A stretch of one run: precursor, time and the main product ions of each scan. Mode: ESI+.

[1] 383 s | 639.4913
strong (>30%): 339.222 357.233 639.492
medium (5-30%): 321.211 340.225 358.233 375.241 376.244
weak (<5%): 359.229

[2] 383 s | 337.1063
strong (>30%): 337.105
weak (<5%): 131.033 137.071 138.057 144.058 145.020 165.032 168.997 189.002 189.044 191.181 210.998 255.138 258.066 259.121 273.136 287.211 302.087 307.741 316.221 319.160 319.268 320.969 321.211 334.191 335.237 335.270 335.337

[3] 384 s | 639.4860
strong (>30%): 339.221 357.233 375.242 639.492
medium (5-30%): 321.210 340.226 358.235 376.246

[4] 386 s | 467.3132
strong (>30%): 204.050 292.301 327.284 367.269 464.318 465.316
medium (5-30%): 130.090 155.015 168.104 201.023 214.092 225.077 274.091 311.289 325.267 365.221 375.237 390.269 392.237 403.194 407.213 409.302 427.296 432.038 446.309 448.322 465.211 465.513

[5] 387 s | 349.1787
strong (>30%): 349.176
medium (5-30%): 80.944 125.019 204.058 233.038 243.185 245.106 251.142 283.179 285.029 316.137 316.205 330.179 333.324
weak (<5%): 173.125 241.033 301.131 340.195

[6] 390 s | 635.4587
strong (>30%): 355.217 373.226 635.457
medium (5-30%): 321.241 337.104 337.209 338.106 356.221 374.229
weak (<5%): 338.212

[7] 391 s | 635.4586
strong (>30%): 355.216 373.227 635.462
medium (5-30%): 321.242 322.250 337.104 337.208 343.223 356.220 374.239
weak (<5%): 164.092 339.216

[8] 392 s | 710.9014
strong (>30%): 105.067 184.082 707.506 708.388 708.503 710.898
medium (5-30%): 89.065 109.099 163.112 170.095 204.087 211.077 230.047 246.096 252.138 273.263 304.191 313.185 412.301 439.206 456.344 559.922 600.454 643.429 667.121 679.585 707.582 708.443

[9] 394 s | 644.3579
strong (>30%): 644.352
medium (5-30%): 87.042 105.070 109.101 112.072 133.084 140.068 152.066 221.139 242.984 251.083 278.989 279.087 311.217 317.155 365.092 370.239 413.200 428.205 455.013 479.249 503.285 506.764 590.768 592.813 602.035 621.023 641.862

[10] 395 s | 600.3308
strong (>30%): 600.334
medium (5-30%): 89.058 105.068 140.065 178.121 243.118 281.089 340.304 341.307 348.220 359.213 383.212 409.324 426.344 427.301 429.772 443.531 483.793 540.135 543.836 597.327 597.388 597.857 598.399
weak (<5%): 286.823 313.186 435.172 570.507

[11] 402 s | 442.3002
strong (>30%): 110.058 116.043 120.087 130.052 137.128 146.102 146.128 158.097 181.954 204.040 207.094 218.091 240.988 284.299 292.237 317.180 342.308 375.208 375.332 383.315 397.271 399.753 402.213 405.305 413.206 423.108 439.294 440.414

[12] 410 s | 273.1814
strong (>30%): 273.182
medium (5-30%): 85.032 85.103 90.064 90.975 103.076 109.097 123.122 137.080 141.117 149.019 210.091 229.202 230.225 248.228
weak (<5%): 207.051 250.213

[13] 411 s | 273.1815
strong (>30%): 273.180
medium (5-30%): 135.114 150.099 155.070 190.098 205.071 210.976 230.221 247.225 248.227 254.009 260.048

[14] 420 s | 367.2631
strong (>30%): 367.260
medium (5-30%): 132.102 201.124 249.114 320.292
weak (<5%): 86.086 110.070 113.965 137.124 139.149 144.067 155.005 159.010 178.025 209.059 227.064 228.063 241.197 256.127 271.136 279.228 311.188 321.205 334.758 347.293 365.131 365.237 365.323

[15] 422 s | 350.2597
strong (>30%): 331.216 350.258
medium (5-30%): 91.053 131.084 145.099 149.012 166.949 223.051 231.148 239.244 313.208 313.269 327.156 332.227 333.303
weak (<5%): 81.069 98.979 100.076 135.096 232.146 235.221 240.114 273.095 295.701 315.901 331.067 331.300 348.259

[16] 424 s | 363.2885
strong (>30%): 363.287
medium (5-30%): 81.063 82.027 133.094 155.083 156.077 167.022 226.950 227.112 232.061 232.157 241.258 265.070 290.294 317.200 318.212 335.186 339.222 346.218 347.308 354.221 357.239 360.154

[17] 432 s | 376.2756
strong (>30%): 376.274
medium (5-30%): 81.070 97.101 121.064 137.137 149.005 152.071 170.049 223.047 244.123 244.150 248.244 255.162 264.972 265.163 265.261 267.261 318.159 321.209 329.138 334.179 337.273 339.222 339.284 351.167 357.248 357.296 358.246

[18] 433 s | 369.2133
strong (>30%): 85.027 104.068 140.067 192.075 265.077 330.261 350.269 369.210
medium (5-30%): 189.170 194.025 215.174 219.114 234.191 265.141 268.264 280.130 324.331 325.280 326.219 326.333 329.116 367.017 367.214

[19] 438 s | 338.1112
strong (>30%): 268.096 338.114
medium (5-30%): 131.084 136.100 141.125 177.165 190.008 201.023 207.040 234.137 251.055 306.275 308.897 336.236 336.346

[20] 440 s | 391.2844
strong (>30%): 391.282
weak (<5%): 105.065 110.071 148.102 155.011 156.078 184.080 223.886 237.112 243.088 244.841 251.914 263.901 273.235 303.216 325.207 334.151 343.217 345.215 346.927 348.284 353.291 363.230 371.229 374.270 381.230 387.657 389.246

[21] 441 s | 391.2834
strong (>30%): 391.282
medium (5-30%): 111.043 175.111 303.232 335.167 345.207 346.222 363.243
weak (<5%): 123.116 128.060 143.007 145.080 165.086 171.120 177.100 195.118 235.128 279.907 306.139 319.088 320.112 340.285 355.269 359.911 366.711 373.319

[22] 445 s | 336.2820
strong (>30%): 336.279
medium (5-30%): 75.040 93.054 109.070 130.975 130.998 135.093 151.075 167.136 176.134 185.145 186.121 196.143 204.135 205.143 205.936 206.031 208.985 213.111 215.126 223.210 247.236 291.884 297.206 302.266 311.226 317.240 334.764

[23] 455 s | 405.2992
strong (>30%): 405.300
medium (5-30%): 339.226 360.324
weak (<5%): 77.005 120.080 121.090 125.000 166.051 167.087 175.112 177.087 180.978 211.022 211.235 250.127 251.055 263.211 303.195 303.229 304.241 357.235 361.283 361.322 364.065 366.175 367.224 396.705 403.491

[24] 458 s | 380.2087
strong (>30%): 176.985 339.186 340.185 357.201
medium (5-30%): 102.055 125.121 127.987 147.008 149.966 163.006 165.993 189.008 191.021 201.007 203.024 205.017 223.032 267.085 332.326 337.174 338.181 341.175 343.222 355.197 356.179 360.217 361.331 378.244

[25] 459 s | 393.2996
strong (>30%): 393.299
medium (5-30%): 391.321
weak (<5%): 86.094 111.044 111.076 132.103 181.124 213.979 305.245 327.223

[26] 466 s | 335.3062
strong (>30%): 335.310
medium (5-30%): 82.027 109.100 115.947 115.964 127.983 137.137 162.915 169.964 187.876 190.128 196.089 214.873 253.188 290.093 314.761 319.297

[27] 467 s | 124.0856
strong (>30%): 124.087
weak (<5%): 115.963

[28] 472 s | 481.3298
strong (>30%): 339.230
medium (5-30%): 124.045 165.087 215.974 299.254 339.184 340.238 341.236 357.019 369.349 380.778 478.386 479.313 481.328
weak (<5%): 101.070 117.074 184.955 186.947 274.248 327.301 345.243 359.232 368.783 408.224 444.381 458.994 478.283 478.326

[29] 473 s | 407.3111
strong (>30%): 407.314
medium (5-30%): 184.072
weak (<5%): 97.094 136.101 167.092 178.096 184.121 252.875 264.259 269.856 278.272 295.110 305.209 306.247 323.253 324.278 337.099 360.251 360.330 361.342 371.220 392.349 405.180 405.267 405.334

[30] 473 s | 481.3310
strong (>30%): 339.231
medium (5-30%): 119.968 155.014 165.089 201.020 224.141 284.905 295.147 340.234 342.657 357.193 383.259 440.316 440.818 440.966 462.440 463.089 479.237 479.344 481.328

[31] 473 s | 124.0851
strong (>30%): 124.086
medium (5-30%): 83.057
weak (<5%): 107.061

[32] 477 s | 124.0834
strong (>30%): 124.086
weak (<5%): 83.059 84.045 116.960

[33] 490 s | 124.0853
strong (>30%): 124.087
weak (<5%): 83.061 116.961

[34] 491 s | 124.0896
strong (>30%): 124.086
medium (5-30%): 116.974
weak (<5%): 83.061 84.054

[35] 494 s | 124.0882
strong (>30%): 124.087
weak (<5%): 84.053 107.058 116.969

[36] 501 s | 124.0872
strong (>30%): 124.087
weak (<5%): 121.965

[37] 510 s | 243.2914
strong (>30%): 184.893 243.287
medium (5-30%): 116.972 128.156 186.886 202.902 204.877

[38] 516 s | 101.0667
strong (>30%): 101.070
medium (5-30%): 83.086 88.997

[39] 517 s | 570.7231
strong (>30%): 570.723
medium (5-30%): 80.946 169.003 190.905 197.079 200.950 204.099 211.037 226.952 260.824 264.269 293.022 300.283 311.322 311.351 313.274 336.926 337.001 403.763 404.743 527.881 533.356 534.341 545.996 567.578 568.441 568.568 568.595

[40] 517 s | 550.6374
strong (>30%): 245.213 296.256 298.342 299.354
medium (5-30%): 80.948 90.976 140.078 157.064 164.048 175.136 185.152 302.873 313.331 327.178 371.137 371.173 384.728 401.041 402.743 415.917 446.710 454.394 460.318 502.759 508.728 511.278 535.511 543.517

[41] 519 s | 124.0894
strong (>30%): 124.086
weak (<5%): 83.057 115.964 116.977

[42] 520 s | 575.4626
strong (>30%): 575.462
medium (5-30%): 80.949 295.223 573.377 573.467
weak (<5%): 181.156 184.845 184.892 197.147 200.951 204.920 216.920 244.838 252.887 275.712 303.162 308.813 331.147 347.783 358.269 369.165 405.386 504.450 518.522 539.183 560.507 571.721 572.046

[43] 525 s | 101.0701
strong (>30%): 101.070
medium (5-30%): 89.003 97.512

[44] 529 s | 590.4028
strong (>30%): 587.547 588.556 590.408
medium (5-30%): 184.891 216.924 310.312 343.167 464.220 488.932 587.493
weak (<5%): 186.124 320.880 344.167 532.399 554.340 587.412 588.720

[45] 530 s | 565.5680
strong (>30%): 281.295 282.279 310.313 565.561
medium (5-30%): 106.967 130.063 140.150 161.139 226.954 249.873 250.986 264.270 280.691 281.842 282.355 283.279 299.307 300.284 309.330 311.321 327.294 328.310 337.116 352.815 362.929 430.838 548.588 563.351

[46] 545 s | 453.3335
strong (>30%): 187.036 453.331
medium (5-30%): 80.947 83.084 90.977 109.088 111.076 120.985 140.111 158.965 184.885 216.925 269.297 277.102 284.819 285.203 286.985 292.154 302.828 308.707 329.183 347.793 373.104 412.982 436.419 450.324 450.996 451.295

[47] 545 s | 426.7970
strong (>30%): 90.975 165.091
medium (5-30%): 109.100 117.979 123.048 125.057 131.050 135.080 145.101 149.098 157.091 163.116 176.081 177.094 178.093 184.892 189.092 191.107 191.142 205.124 219.144 258.894 269.120 284.808 284.834 317.255 360.312 425.282

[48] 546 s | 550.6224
strong (>30%): 550.628
medium (5-30%): 298.342 534.481 548.419
weak (<5%): 90.979 125.978 184.888 190.898 239.228 243.936 250.256 251.127 263.245 268.127 268.226 281.263 286.993 287.153 299.354 312.289 343.781 413.219 443.731 474.893 517.497 530.834 547.328 547.461

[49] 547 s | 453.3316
strong (>30%): 187.035 453.334
medium (5-30%): 80.949 82.939 90.977 96.090 138.128 139.130 195.971 198.060 205.048 216.923 218.915 246.868 269.308 270.308 282.815 284.821 285.809 286.984 289.217 340.766 432.235 432.985
weak (<5%): 184.891 242.838 265.179 283.117

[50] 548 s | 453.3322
strong (>30%): 187.037 453.336
medium (5-30%): 80.945 82.943 147.001 148.941 159.002 163.992 167.141 170.965 173.989 184.134 184.875 185.885 202.907 205.059 216.922 218.918 218.936 283.009 284.799 285.812 313.261 318.317 319.004 439.813 451.244 451.298

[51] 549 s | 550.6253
strong (>30%): 550.630
medium (5-30%): 298.347 299.346
weak (<5%): 80.948 120.992 128.134 140.071 158.996 163.147 190.979 214.988 216.922 222.836 243.942 282.815 316.841 316.865 369.795 380.939 448.707 468.983 475.267 484.985 511.285 525.607 547.319 548.049 548.394

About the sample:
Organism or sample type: Homo sapiens
Acquired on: impact
This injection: material: feces; time: day 0; extract: ethanol-water (9:1); clinical group: healthy; method: C18 reverse phase, ESI positive, Maxis Impact HD
Project: Malawi Legume Study
